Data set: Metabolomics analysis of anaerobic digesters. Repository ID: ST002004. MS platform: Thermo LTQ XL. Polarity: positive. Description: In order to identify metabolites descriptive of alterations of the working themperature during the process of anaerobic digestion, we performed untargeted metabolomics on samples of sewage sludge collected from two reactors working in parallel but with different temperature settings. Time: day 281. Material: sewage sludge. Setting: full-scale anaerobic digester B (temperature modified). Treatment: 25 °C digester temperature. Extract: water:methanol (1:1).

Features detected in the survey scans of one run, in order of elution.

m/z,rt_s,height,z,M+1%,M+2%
117.113,1209,1.1e4,-,-,-
114.892,1209,8.8e3,-,-,-
146.980,1210,1.5e4,-,-,-
151.096,1210,1.1e4,-,-,-
158.985,1210,8.4e3,-,-,-
358.368,1211,9.9e3,-,-,-
524.306,1211,8.4e3,-,-,-
64.015,1213,3.6e5,-,-,-
165.109,1213,2.3e5,-,-,-
158.012,1213,4.3e4,-,-,-
146.093,1213,1.6e4,-,-,-
330.336,1213,1.1e4,-,-,-
163.132,1213,8.7e3,-,-,-
118.086,1214,2.2e4,-,-,-
411.321,1214,8.2e3,-,-,-
105.042,1215,1.1e4,-,-,-
124.095,1216,1.5e4,-,-,-
59.059,1217,2.9e4,-,-,-
286.121,1217,1.6e4,-,-,-
200.018,1217,8.3e3,-,-,-
98.975,1217,1.2e4,-,-,-
146.094,1218,2.0e4,-,-,-
164.079,1219,1.4e4,-,-,-
104.107,1219,1.1e4,-,-,-
165.109,1220,2.4e5,-,-,-
158.985,1220,1.3e4,-,-,-
384.082,1220,1.2e4,-,-,-
95.060,1220,1.1e4,-,-,-
213.934,1220,9.5e3,-,-,-
193.142,1220,9.0e3,-,-,-
200.026,1222,1.9e4,-,-,-
207.159,1222,1.0e4,-,-,-
80.993,1222,9.1e3,-,-,-
140.001,1224,2.5e5,-,-,-
114.091,1224,9.4e3,-,-,-
267.172,1224,9.3e3,-,-,-
237.979,1224,8.4e3,-,-,-
167.110,1225,8.7e3,-,-,-
64.015,1226,3.5e5,-,-,-
112.896,1226,2.2e4,-,-,-
243.287,1226,8.7e3,-,-,-
83.060,1226,8.4e3,-,-,-
81.044,1226,8.2e3,-,-,-
325.072,1226,1.7e4,-,-,-
164.140,1227,1.3e4,-,-,-
141.005,1228,1.1e4,-,-,-
165.109,1230,2.5e5,-,-,-
286.120,1230,1.9e4,-,-,-
326.067,1230,1.6e4,-,-,-
155.154,1231,9.0e3,-,-,-
150.094,1232,1.5e4,-,-,-
164.122,1232,9.5e3,-,-,-
124.087,1232,8.1e3,-,-,-
64.015,1234,3.6e5,-,-,-
480.279,1234,8.4e3,-,-,-
81.044,1234,8.0e3,-,-,-
146.095,1235,1.2e4,-,-,-
60.057,1235,9.9e3,-,-,-
524.305,1235,9.2e3,-,-,-
212.086,1235,8.8e3,-,-,-
74.096,1235,1.1e5,-,-,-
81.987,1235,3.2e4,-,-,-
326.068,1236,1.8e4,-,-,-
114.893,1236,1.4e4,-,-,-
194.117,1236,9.1e3,-,-,-
165.109,1237,2.7e5,-,-,-
181.028,1237,2.4e5,-,-,-
288.117,1237,1.2e4,-,-,-
83.060,1237,8.3e3,-,-,-
243.287,1238,9.6e3,-,-,-
77.071,1239,1.3e4,-,-,-
286.107,1241,2.0e4,-,-,-
166.116,1241,1.3e4,-,-,-
104.992,1241,8.5e3,-,-,-
217.049,1242,8.6e3,-,-,-
146.099,1244,1.6e4,-,-,-
325.072,1244,1.4e4,-,-,-
218.996,1244,1.4e4,-,-,-
98.975,1244,1.0e4,-,-,-
206.992,1244,9.1e3,-,-,-
358.367,1244,8.6e3,-,-,-
81.987,1245,2.8e4,-,-,-
378.321,1245,8.6e3,-,-,-
158.985,1247,7.9e3,-,-,-
286.123,1248,1.1e4,-,-,-
165.109,1249,2.5e5,-,-,-
170.128,1249,1.9e4,-,-,-
328.321,1249,9.2e3,-,-,-
64.015,1250,3.3e5,-,-,-
268.103,1250,1.1e4,-,-,-
198.950,1250,9.4e3,-,-,-
124.087,1250,8.5e3,-,-,-
164.106,1251,5.8e4,-,-,-
120.966,1251,2.7e4,-,-,-
104.992,1251,1.2e4,-,-,-
164.125,1251,1.0e4,-,-,-
140.001,1255,1.6e5,1,4,-
590.425,1255,1.0e4,-,-,-
330.336,1255,8.5e3,-,-,-
164.106,1256,4.9e4,-,-,-
83.060,1256,1.1e4,-,-,-
286.106,1257,1.5e4,-,-,-
64.015,1258,3.2e5,-,-,-
164.118,1258,1.7e4,-,-,-
155.154,1258,1.1e4,-,-,-
109.075,1258,8.4e3,-,-,-
165.109,1259,3.1e5,-,-,-
354.941,1259,1.1e4,-,-,-
288.117,1261,1.6e4,-,-,-
243.287,1261,9.7e3,-,-,-
81.987,1262,3.0e4,-,-,-
326.068,1262,1.5e4,-,-,-
124.086,1262,8.6e3,-,-,-
172.152,1262,8.2e3,-,-,-
140.001,1262,1.9e5,-,-,-
164.103,1262,2.6e4,-,-,-
164.119,1262,1.6e4,-,-,-
164.140,1262,1.3e4,-,-,-
146.094,1263,1.9e4,-,-,-
112.896,1265,2.5e4,-,-,-
288.118,1266,1.4e4,-,-,-
64.015,1267,3.7e5,-,-,-
218.996,1267,1.3e4,-,-,-
168.122,1267,1.2e4,-,-,-
60.057,1267,1.1e4,-,-,-
105.042,1268,9.7e3,-,-,-
167.110,1268,8.2e3,-,-,-
268.097,1271,2.0e4,-,-,-
503.376,1271,1.1e4,-,-,-
81.044,1272,9.9e3,-,-,-
105.042,1273,1.2e4,-,-,-
286.120,1274,2.5e4,-,-,-
370.295,1274,1.4e4,-,-,-
165.109,1275,2.7e5,-,-,-
120.966,1275,1.8e4,-,-,-
411.321,1275,1.5e4,-,-,-
114.892,1275,8.6e3,-,-,-
164.123,1276,1.0e4,-,-,-
164.089,1276,9.9e3,-,-,-
80.993,1277,1.0e4,-,-,-
611.354,1277,8.1e3,-,-,-
124.095,1278,1.7e4,-,-,-
480.280,1278,8.3e3,-,-,-
165.109,1279,2.6e5,1,6,-
140.001,1279,1.7e5,-,-,-
77.071,1279,1.6e4,-,-,-
183.047,1279,1.0e4,-,-,-
309.098,1279,8.6e3,-,-,-
306.263,1280,1.2e4,-,-,-
151.096,1280,1.0e4,-,-,-
364.091,1280,2.1e4,-,-,-
268.103,1280,1.5e4,-,-,-
286.108,1281,1.7e4,-,-,-
120.966,1281,1.5e4,-,-,-
155.154,1281,8.2e3,-,-,-
64.015,1282,3.1e5,1,3,-
146.093,1282,1.9e4,-,-,-
289.113,1283,8.2e3,-,-,-
326.067,1284,1.5e4,-,-,-
114.091,1284,1.1e4,-,-,-
354.941,1284,9.4e3,-,-,-
60.057,1285,8.2e3,-,-,-
124.086,1285,8.1e3,-,-,-
164.140,1287,1.4e4,-,-,-
222.004,1288,8.4e3,-,-,-
164.103,1289,2.7e4,-,-,-
164.106,1289,5.9e4,-,-,-
146.099,1289,1.3e4,-,-,-
164.126,1289,8.6e3,-,-,-
256.973,1289,8.3e3,-,-,-
60.045,1289,8.1e3,-,-,-
194.117,1290,8.1e3,-,-,-
165.109,1291,3.0e5,-,-,-
287.117,1292,1.1e5,-,-,-
98.975,1292,1.3e4,-,-,-
391.224,1292,9.5e3,-,-,-
139.991,1292,8.0e3,-,-,-
117.113,1293,2.9e4,-,-,-
112.896,1293,2.2e4,-,-,-
117.113,1295,1.9e4,-,-,-
326.067,1295,1.4e4,-,-,-
59.059,1296,2.2e4,-,-,-
81.987,1297,3.2e4,-,-,-
104.992,1297,1.3e4,-,-,-
164.116,1298,3.6e4,-,-,-
146.093,1298,1.9e4,-,-,-
328.321,1298,8.4e3,-,-,-
164.103,1299,3.0e4,-,-,-
105.042,1299,1.0e4,-,-,-
114.091,1300,1.8e4,-,-,-
138.938,1300,8.6e3,-,-,-
165.109,1301,3.1e5,-,-,-
140.001,1301,1.3e5,-,-,-
204.141,1301,1.3e4,-,-,-
64.015,1302,3.7e5,-,-,-
406.202,1303,1.2e4,-,-,-
114.892,1304,8.5e3,-,-,-
415.324,1305,8.4e3,-,-,-
384.082,1305,8.4e3,-,-,-
118.086,1307,5.7e4,-,-,-
56.049,1307,1.1e4,-,-,-
164.171,1308,1.8e4,-,-,-
286.106,1308,1.3e4,-,-,-
247.209,1308,8.7e3,-,-,-
167.110,1309,1.3e4,-,-,-
199.180,1309,1.0e4,-,-,-
204.994,1310,8.5e3,-,-,-
178.125,1311,2.5e4,-,-,-
325.073,1311,1.6e4,-,-,-
200.025,1311,1.2e4,-,-,-
165.109,1312,3.0e5,-,-,-
166.106,1312,1.9e5,-,-,-
268.103,1312,1.5e4,-,-,-
146.094,1312,1.4e4,-,-,-
64.015,1313,2.8e5,-,-,-
120.966,1313,1.4e4,-,-,-
104.107,1313,1.1e4,-,-,-
164.125,1314,9.8e3,-,-,-
155.154,1314,8.6e3,-,-,-
384.082,1315,7.9e3,-,-,-
287.116,1316,1.1e5,-,-,-
81.987,1316,2.8e4,-,-,-
212.086,1316,1.4e4,-,-,-
96.921,1316,1.2e4,-,-,-
60.057,1316,8.5e3,-,-,-
164.096,1316,8.8e3,-,-,-
382.028,1317,1.1e4,-,-,-
286.121,1318,1.5e4,-,-,-
164.090,1318,9.8e3,-,-,-
166.116,1318,8.7e3,-,-,-
289.113,1319,9.7e3,-,-,-
165.109,1320,3.1e5,-,-,-
170.128,1320,2.4e4,-,-,-
524.306,1321,9.1e3,-,-,-
64.015,1322,2.9e5,-,-,-
158.012,1322,2.9e4,-,-,-
288.117,1322,1.3e4,-,-,-
281.189,1322,9.0e3,-,-,-
164.106,1324,5.5e4,-,-,-
196.952,1325,3.1e4,-,-,-
166.114,1326,1.7e4,-,-,-
146.094,1326,1.6e4,-,-,-
267.172,1326,8.5e3,-,-,-
482.404,1326,8.1e3,-,-,-
164.106,1327,8.2e4,-,-,-
286.120,1327,1.7e4,-,-,-
286.106,1327,1.5e4,-,-,-
165.109,1328,2.9e5,1,5,-
268.098,1328,1.5e4,-,-,-
326.067,1328,1.3e4,-,-,-
286.122,1328,1.1e4,-,-,-
95.060,1328,8.0e3,-,-,-
164.097,1330,1.1e4,-,-,-
64.015,1331,2.8e5,-,-,-
182.031,1331,8.1e3,-,-,-
165.109,1332,2.8e5,-,-,-
120.966,1332,1.1e4,-,-,-
242.087,1333,1.2e4,-,-,-
217.104,1333,8.9e3,-,-,-
372.347,1335,9.0e3,-,-,-
164.049,1335,1.6e4,-,-,-
150.094,1335,1.1e4,-,-,-
120.966,1336,2.1e4,-,-,-
325.072,1336,1.3e4,-,-,-
286.108,1337,1.3e4,-,-,-
83.060,1339,1.1e4,-,-,-
101.071,1340,8.6e4,-,-,-
146.093,1341,2.0e4,-,-,-
325.072,1342,1.2e4,-,-,-
81.044,1342,8.0e3,-,-,-
64.015,1344,2.6e5,-,-,-
164.122,1344,1.0e4,-,-,-
165.109,1344,3.0e5,-,-,-
164.106,1344,6.0e4,-,-,-
104.107,1344,8.8e3,-,-,-
269.101,1344,8.1e3,-,-,-
268.097,1345,1.8e4,-,-,-
146.980,1346,1.3e4,-,-,-
95.024,1347,7.9e3,-,-,-
166.106,1348,1.9e5,-,-,-
104.992,1348,9.3e3,-,-,-
96.921,1348,8.9e3,-,-,-
328.320,1348,8.5e3,-,-,-
64.015,1349,2.6e5,-,-,-
287.116,1349,9.8e4,-,-,-
194.117,1350,8.7e3,-,-,-
101.071,1352,7.7e4,-,-,-
56.049,1352,8.1e3,-,-,-
164.096,1353,8.0e3,-,-,-
60.044,1354,3.8e5,-,-,-
64.015,1354,2.5e5,-,-,-
268.102,1354,1.2e4,-,-,-
77.004,1354,8.8e3,-,-,-
458.348,1356,2.3e4,-,-,-
164.105,1358,3.8e4,-,-,-
166.116,1358,1.0e4,-,-,-
95.060,1358,9.0e3,-,-,-
164.100,1359,2.0e4,-,-,-
325.072,1360,1.3e4,-,-,-
325.068,1360,8.1e3,-,-,-
82.970,1361,9.5e3,-,-,-
105.042,1361,9.3e3,-,-,-
60.057,1361,8.6e3,-,-,-
112.895,1362,2.4e4,-,-,-
164.079,1362,1.7e4,-,-,-
224.128,1362,1.0e4,-,-,-
449.216,1363,1.2e4,-,-,-
164.095,1363,1.1e4,-,-,-
64.015,1363,2.6e5,-,-,-
74.096,1363,8.2e4,-,-,-
164.106,1363,6.5e4,-,-,-
286.106,1363,1.1e4,-,-,-
289.113,1363,9.8e3,-,-,-
263.178,1363,8.7e3,-,-,-
268.103,1364,1.1e4,-,-,-
204.141,1364,1.0e4,-,-,-
286.122,1364,7.9e3,-,-,-
96.921,1365,1.1e4,-,-,-
81.044,1366,1.2e4,-,-,-
326.065,1366,8.9e3,-,-,-
123.091,1367,4.2e5,-,-,-
60.044,1367,4.0e5,-,-,-
459.350,1369,1.2e4,-,-,-
182.031,1369,8.4e3,-,-,-
165.109,1371,2.6e5,-,-,-
164.140,1372,1.4e4,-,-,-
268.102,1372,9.6e3,-,-,-
247.209,1372,8.8e3,-,-,-
118.086,1372,1.1e5,-,-,-
112.895,1372,2.5e4,-,-,-
164.104,1373,2.8e4,-,-,-
81.044,1373,8.9e3,-,-,-
201.026,1374,9.2e3,-,-,-
165.109,1375,2.6e5,-,-,-
81.987,1375,2.4e4,-,-,-
286.121,1375,1.2e4,-,-,-
194.117,1375,8.6e3,-,-,-
123.091,1376,3.4e5,-,-,-
64.015,1376,2.6e5,-,-,-
120.966,1376,2.1e4,-,-,-
60.044,1378,3.9e5,1,2,-
124.086,1378,1.0e4,-,-,-
288.118,1378,8.0e3,-,-,-
192.141,1379,3.4e4,-,-,-
166.114,1379,1.5e4,-,-,-
222.163,1380,1.2e4,-,-,-
77.071,1380,9.4e3,-,-,-
69.044,1380,8.5e3,-,-,-
114.091,1382,1.2e4,-,-,-
165.109,1386,2.6e5,-,-,-
105.042,1387,8.6e3,-,-,-
60.044,1389,3.7e5,-,-,-
81.987,1389,1.7e4,-,-,-
80.993,1390,8.0e3,-,-,-
330.336,1392,1.1e4,-,-,-
286.119,1392,2.7e4,-,-,-
287.116,1393,8.7e4,1,16,7
146.094,1393,1.7e4,-,-,-
77.071,1393,8.3e3,-,-,-
201.026,1393,7.9e3,-,-,-
164.171,1394,1.4e4,-,-,-
82.052,1394,8.3e3,-,-,-
64.015,1396,2.5e5,-,-,-
325.072,1396,1.4e4,-,-,-
281.189,1396,1.1e4,-,-,-
356.352,1396,1.0e4,-,-,-
449.216,1397,1.1e4,-,-,-
96.921,1397,1.0e4,-,-,-
81.987,1398,2.0e4,-,-,-
114.091,1398,1.4e4,-,-,-
199.180,1398,1.1e4,-,-,-
60.044,1399,3.6e5,-,-,-
101.071,1399,8.5e4,-,-,-
114.091,1400,1.6e4,-,-,-
176.139,1401,6.0e4,-,-,-
326.069,1401,9.6e3,-,-,-
164.106,1402,5.6e4,-,-,-
326.067,1402,1.2e4,-,-,-
286.107,1403,1.4e4,-,-,-
105.042,1403,8.7e3,-,-,-
118.086,1404,1.1e5,-,-,-
164.107,1404,6.3e4,-,-,-
166.114,1405,1.1e4,-,-,-
207.159,1405,9.2e3,-,-,-
104.992,1406,1.0e4,-,-,-
64.015,1407,2.3e5,-,-,-
415.324,1407,9.1e3,-,-,-
251.185,1407,8.2e3,-,-,-
123.091,1408,2.7e5,-,-,-
146.093,1409,1.7e4,-,-,-
104.107,1409,1.1e4,-,-,-
164.140,1409,8.5e3,-,-,-
286.121,1411,1.2e4,-,-,-
81.044,1411,1.1e4,-,-,-
166.106,1412,1.4e5,-,-,-
120.966,1412,1.7e4,-,-,-
288.117,1412,9.3e3,-,-,-
60.044,1413,3.8e5,-,-,-
268.097,1413,2.3e4,-,-,-
195.122,1413,8.4e3,-,-,-
